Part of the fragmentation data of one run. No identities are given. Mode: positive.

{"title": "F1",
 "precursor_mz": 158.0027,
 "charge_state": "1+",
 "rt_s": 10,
 "peak_list": [[55.9348, 9], [78.9971, 12], [88.9683, 2], [97.0075, 44], [106.9918, 52], [125.0023, 100], [128.9505, 11], [135.9451, 5], [146.9611, 6], [153.9557, 3]]}

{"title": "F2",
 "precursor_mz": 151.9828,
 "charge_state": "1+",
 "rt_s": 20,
 "peak_list": [[84.9597, 59], [89.0596, 15], [100.0242, 60], [105.0032, 37], [110.0599, 35], [113.9635, 26], [118.0348, 20], [128.0191, 100], [129.0201, 35], [146.0297, 18]]}

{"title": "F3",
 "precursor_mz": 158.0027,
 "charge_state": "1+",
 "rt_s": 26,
 "peak_list": [[55.9348, 8], [78.9971, 9], [97.0075, 44], [106.9918, 45], [111.9681, 2], [125.0024, 100], [128.9505, 9], [135.9452, 4], [146.9611, 6], [153.9557, 3]]}

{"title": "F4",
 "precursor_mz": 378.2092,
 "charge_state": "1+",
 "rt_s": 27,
 "peak_list": [[84.9596, 14], [227.2004, 64], [228.2032, 18], [232.9275, 45], [250.9389, 24], [255.2322, 8], [335.1663, 47], [336.8722, 16], [337.1805, 88], [355.1927, 100]]}

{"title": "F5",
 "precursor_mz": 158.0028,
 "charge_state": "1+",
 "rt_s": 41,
 "peak_list": [[55.9348, 8], [78.9971, 9], [97.0076, 44], [106.9919, 44], [111.9682, 2], [125.0025, 100], [128.9506, 8], [135.9453, 4], [146.9613, 5], [153.9558, 3]]}

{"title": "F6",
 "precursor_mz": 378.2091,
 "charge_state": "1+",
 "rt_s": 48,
 "peak_list": [[227.2004, 100], [228.2039, 27], [232.9280, 49], [250.9392, 29], [255.2324, 11], [335.1664, 61], [337.1798, 88], [353.1792, 9], [355.1922, 99], [356.1944, 9]]}

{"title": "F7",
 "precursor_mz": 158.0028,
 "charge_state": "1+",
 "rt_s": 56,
 "peak_list": [[55.9348, 7], [78.9971, 9], [97.0076, 43], [106.9919, 45], [125.0025, 100], [125.9609, 2], [128.9506, 9], [135.9453, 4], [146.9613, 6], [153.9559, 3]]}

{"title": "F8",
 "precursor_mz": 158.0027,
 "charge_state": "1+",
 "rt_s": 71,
 "peak_list": [[55.9348, 6], [78.9971, 9], [97.0075, 44], [106.9919, 46], [125.0024, 100], [128.9506, 7], [135.9453, 3], [146.9612, 4], [153.9558, 2]]}

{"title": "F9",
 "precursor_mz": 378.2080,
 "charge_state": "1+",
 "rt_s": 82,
 "peak_list": [[227.2010, 100], [228.2040, 37], [232.9279, 58], [250.9381, 24], [290.8957, 25], [335.1663, 53], [337.1800, 66], [350.8849, 14], [354.8828, 13], [355.1921, 69]]}

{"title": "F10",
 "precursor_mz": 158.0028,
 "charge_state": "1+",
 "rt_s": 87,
 "peak_list": [[55.9348, 6], [78.9971, 9], [97.0075, 44], [106.9919, 45], [125.0024, 100], [128.9506, 7], [135.9452, 3], [146.9612, 5], [153.9558, 2]]}

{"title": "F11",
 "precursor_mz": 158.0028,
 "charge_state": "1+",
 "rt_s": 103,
 "peak_list": [[55.9348, 6], [78.9971, 9], [97.0075, 43], [106.9919, 44], [125.0024, 100], [128.9506, 6], [135.9452, 3], [146.9612, 4], [153.9558, 2]]}

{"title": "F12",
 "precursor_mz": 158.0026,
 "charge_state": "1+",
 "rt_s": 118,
 "peak_list": [[78.9971, 10], [97.0075, 43], [106.9918, 48], [125.0024, 100]]}

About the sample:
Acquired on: Q Exactive
Study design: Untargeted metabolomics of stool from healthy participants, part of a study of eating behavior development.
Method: C18 RP-UHPLC, Q Exactive, positive mode
Run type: blank
Title: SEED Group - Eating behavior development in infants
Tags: Metabolomics
